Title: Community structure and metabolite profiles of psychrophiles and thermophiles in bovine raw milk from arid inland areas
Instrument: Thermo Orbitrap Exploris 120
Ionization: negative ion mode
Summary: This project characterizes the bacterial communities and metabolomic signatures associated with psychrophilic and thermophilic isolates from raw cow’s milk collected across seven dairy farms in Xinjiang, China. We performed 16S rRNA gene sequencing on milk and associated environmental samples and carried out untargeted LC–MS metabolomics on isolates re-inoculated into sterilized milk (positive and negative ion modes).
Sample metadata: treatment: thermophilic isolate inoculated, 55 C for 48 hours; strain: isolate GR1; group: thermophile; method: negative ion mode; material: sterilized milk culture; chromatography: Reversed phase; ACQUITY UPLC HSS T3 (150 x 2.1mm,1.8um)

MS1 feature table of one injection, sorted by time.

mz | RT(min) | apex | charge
262.1817 | 6.51 | 9.1e4 | -
214.8598 | 6.51 | 7.6e4 | -
125.9292 | 6.51 | 7.4e4 | -
107.3589 | 6.51 | 7.1e4 | -
623.2583 | 6.51 | 5.5e4 | -
647.1579 | 6.51 | 5.2e4 | -
870.1750 | 6.51 | 1.3e5 | -
889.0977 | 6.51 | 8.7e4 | -
209.0674 | 6.51 | 7.0e4 | -
138.0200 | 6.51 | 6.8e4 | -
744.5551 | 6.51 | 6.5e4 | -
518.3580 | 6.51 | 5.5e4 | -
409.2209 | 6.51 | 4.2e4 | -
777.1686 | 6.52 | 1.4e5 | -
925.1150 | 6.52 | 8.5e4 | -
653.4078 | 6.52 | 7.9e4 | -
876.5069 | 6.52 | 5.9e4 | -
857.1759 | 6.52 | 5.0e4 | -
395.0610 | 6.52 | 4.7e4 | -
567.3375 | 6.52 | 8.5e4 | -
803.6256 | 6.52 | 7.2e4 | -
136.8991 | 6.52 | 4.5e4 | -
517.3545 | 6.53 | 1.4e5 | -
871.1834 | 6.53 | 6.1e4 | -
767.1143 | 6.53 | 6.0e4 | -
527.3176 | 6.53 | 5.0e4 | -
107.3591 | 6.53 | 9.0e4 | -
669.0874 | 6.53 | 5.7e4 | -
477.1299 | 6.53 | 5.2e4 | -
497.3159 | 6.54 | 1.5e5 | -
598.3171 | 6.54 | 1.1e5 | -
957.1856 | 6.54 | 9.3e4 | -
244.9860 | 6.54 | 7.1e4 | -
843.1566 | 6.54 | 7.0e4 | -
347.0116 | 6.54 | 6.5e4 | -
271.2285 | 6.54 | 2.2e5 | -
989.1284 | 6.54 | 6.5e4 | -
645.1872 | 6.54 | 4.8e4 | -
612.1171 | 6.54 | 4.5e4 | -
820.5657 | 6.54 | 4.5e4 | -
934.1875 | 6.54 | 1.5e5 | 1
701.4160 | 6.54 | 1.2e5 | -
463.0964 | 6.54 | 8.2e4 | -
101.9122 | 6.54 | 7.5e4 | -
907.1692 | 6.54 | 7.4e4 | -
727.5310 | 6.54 | 7.0e4 | -
841.1812 | 6.55 | 1.4e5 | -
543.1363 | 6.55 | 1.3e5 | -
641.2024 | 6.55 | 5.3e4 | -
483.3292 | 6.55 | 5.0e4 | -
445.0858 | 6.55 | 9.2e4 | -
123.9023 | 6.55 | 6.9e4 | -
406.3076 | 6.55 | 6.6e4 | -
482.3342 | 6.55 | 6.5e4 | -
708.1519 | 6.55 | 5.8e4 | -
700.1709 | 6.55 | 4.9e4 | -
395.2661 | 6.55 | 4.5e4 | -
565.3482 | 6.56 | 1.8e5 | -
451.3216 | 6.56 | 7.7e4 | -
455.2092 | 6.56 | 6.0e4 | -
381.2079 | 6.56 | 5.7e4 | -
587.1267 | 6.56 | 2.3e5 | -
837.0660 | 6.56 | 1.2e5 | -
548.4002 | 6.56 | 9.6e4 | -
372.1592 | 6.56 | 6.0e4 | -
885.5527 | 6.56 | 5.3e4 | -
850.6041 | 6.56 | 4.6e4 | -
905.1929 | 6.57 | 1.5e5 | -
237.9830 | 6.57 | 9.6e4 | -
839.0627 | 6.57 | 9.3e4 | -
283.2286 | 6.57 | 7.0e4 | -
109.0249 | 6.57 | 6.1e4 | -
316.7797 | 6.57 | 5.0e4 | -
778.3939 | 6.57 | 5.8e4 | -
156.9782 | 6.57 | 5.7e4 | -
171.1030 | 6.57 | 5.6e4 | -
311.2963 | 6.57 | 5.5e4 | -
410.2474 | 6.57 | 4.3e4 | -
441.2048 | 6.58 | 1.0e5 | -
562.3079 | 6.58 | 8.2e4 | -
801.5503 | 6.58 | 6.8e4 | -
214.8598 | 6.58 | 6.3e4 | -
901.0830 | 6.58 | 1.3e5 | -
477.3052 | 6.58 | 1.2e5 | -
307.1230 | 6.58 | 8.9e4 | -
648.4711 | 6.58 | 5.0e4 | -
529.1436 | 6.59 | 1.2e5 | -
531.4466 | 6.59 | 9.9e4 | -
525.1997 | 6.59 | 7.6e4 | -
903.0759 | 6.59 | 7.5e4 | -
377.2329 | 6.59 | 4.9e4 | -
615.1455 | 6.59 | 8.8e4 | -
752.3755 | 6.59 | 6.0e4 | -
379.2349 | 6.59 | 4.1e4 | -
711.1708 | 6.60 | 6.5e4 | -
661.2769 | 6.60 | 4.7e4 | -
965.0893 | 6.60 | 8.7e4 | -
339.2909 | 6.60 | 8.0e4 | -
521.1759 | 6.60 | 4.4e4 | -
763.4697 | 6.60 | 4.3e4 | -
422.2065 | 6.61 | 1.9e5 | -
969.2063 | 6.61 | 1.1e5 | -
886.1673 | 6.61 | 7.2e4 | -
714.1299 | 6.61 | 6.7e4 | -
754.3732 | 6.61 | 4.7e4 | -
297.0478 | 6.61 | 2.1e5 | -
515.0863 | 6.61 | 6.8e4 | -
967.0875 | 6.61 | 6.5e4 | -
389.0772 | 6.61 | 5.9e4 | -
837.2420 | 6.61 | 4.7e4 | -
718.1587 | 6.62 | 6.1e4 | -
539.0764 | 6.62 | 5.1e4 | -
172.9583 | 6.62 | 4.8e4 | -
409.2205 | 6.62 | 4.1e4 | -
614.1452 | 6.62 | 1.5e5 | -
701.5345 | 6.62 | 6.7e4 | -
294.8319 | 6.62 | 5.8e4 | -
669.0867 | 6.62 | 5.0e4 | -
137.8922 | 6.63 | 1.9e5 | -
517.3550 | 6.63 | 1.9e5 | 1
567.3367 | 6.63 | 6.9e4 | -
311.2600 | 6.63 | 5.4e4 | -
213.1864 | 6.63 | 4.6e4 | -
688.5663 | 6.63 | 4.2e4 | -
505.2775 | 6.63 | 1.2e5 | -
657.1937 | 6.63 | 1.1e5 | -
483.3294 | 6.63 | 9.6e4 | -
383.0719 | 6.63 | 6.8e4 | -
463.2905 | 6.63 | 6.8e4 | -
657.1219 | 6.63 | 6.6e4 | -
647.1582 | 6.63 | 5.3e4 | -
229.1098 | 6.63 | 5.1e4 | -
771.3929 | 6.63 | 4.9e4 | -
165.0198 | 6.63 | 4.6e4 | -
463.0967 | 6.63 | 4.4e4 | -
697.3856 | 6.64 | 4.7e4 | -
456.3212 | 6.64 | 7.6e4 | -
509.1015 | 6.64 | 4.6e4 | -
293.2129 | 6.65 | 1.6e5 | -
489.3633 | 6.65 | 1.4e5 | -
407.1873 | 6.65 | 1.3e5 | -
773.0533 | 6.65 | 7.0e4 | -
145.9239 | 6.65 | 4.7e4 | -
515.3549 | 6.65 | 1.6e5 | 1
327.2548 | 6.65 | 9.8e4 | -
439.2137 | 6.65 | 8.3e4 | -
693.1358 | 6.65 | 8.0e4 | -
416.3392 | 6.65 | 6.2e4 | -
501.3235 | 6.65 | 5.6e4 | -
455.3175 | 6.66 | 2.0e5 | -
649.0909 | 6.66 | 1.8e5 | -
368.9773 | 6.66 | 9.8e4 | -
493.3393 | 6.66 | 8.8e4 | -
244.9860 | 6.66 | 6.4e4 | -
537.3480 | 6.66 | 4.8e4 | -
379.2355 | 6.66 | 4.7e4 | -
837.0652 | 6.66 | 8.8e4 | -
929.4125 | 6.66 | 1.3e5 | 1
697.4483 | 6.66 | 1.1e5 | -
920.2121 | 6.66 | 9.7e4 | -
138.8904 | 6.66 | 6.7e4 | -
643.3722 | 6.66 | 6.5e4 | -
829.4865 | 6.67 | 2.2e5 | 1
116.0720 | 6.67 | 1.0e5 | -
234.1505 | 6.67 | 6.9e4 | -
490.2796 | 6.67 | 6.8e4 | -
493.2770 | 6.67 | 1.3e5 | -
839.0638 | 6.67 | 6.2e4 | -
521.1753 | 6.67 | 6.1e4 | -
576.1870 | 6.68 | 8.0e4 | -
674.5162 | 6.68 | 7.6e4 | -
179.0565 | 6.68 | 6.7e4 | -
889.1831 | 6.68 | 6.5e4 | -
571.1129 | 6.68 | 5.3e4 | -
633.1693 | 6.68 | 6.5e4 | -
562.4168 | 6.68 | 6.5e4 | -
565.3216 | 6.68 | 5.8e4 | -
716.1600 | 6.69 | 1.2e5 | 1
623.2584 | 6.69 | 6.8e4 | -
406.3080 | 6.69 | 5.6e4 | -
733.3634 | 6.69 | 7.2e4 | -
647.0255 | 6.69 | 6.7e4 | -
658.1915 | 6.69 | 6.5e4 | -
125.9292 | 6.69 | 6.4e4 | -
921.1885 | 6.70 | 1.5e5 | -
674.3984 | 6.70 | 9.9e4 | -
953.6965 | 6.70 | 9.3e4 | -
437.4373 | 6.70 | 8.6e4 | -
901.0799 | 6.70 | 8.5e4 | -
531.1196 | 6.70 | 1.1e5 | -
875.6751 | 6.70 | 1.0e5 | -
622.1929 | 6.70 | 8.6e4 | -
597.1579 | 6.71 | 7.2e4 | -
618.4427 | 6.71 | 1.6e5 | -
632.1719 | 6.71 | 1.1e5 | -
296.2321 | 6.71 | 9.1e4 | -
769.1154 | 6.71 | 7.7e4 | -
195.9063 | 6.71 | 6.6e4 | -
311.2235 | 6.72 | 1.7e5 | -
211.0468 | 6.72 | 9.4e4 | -
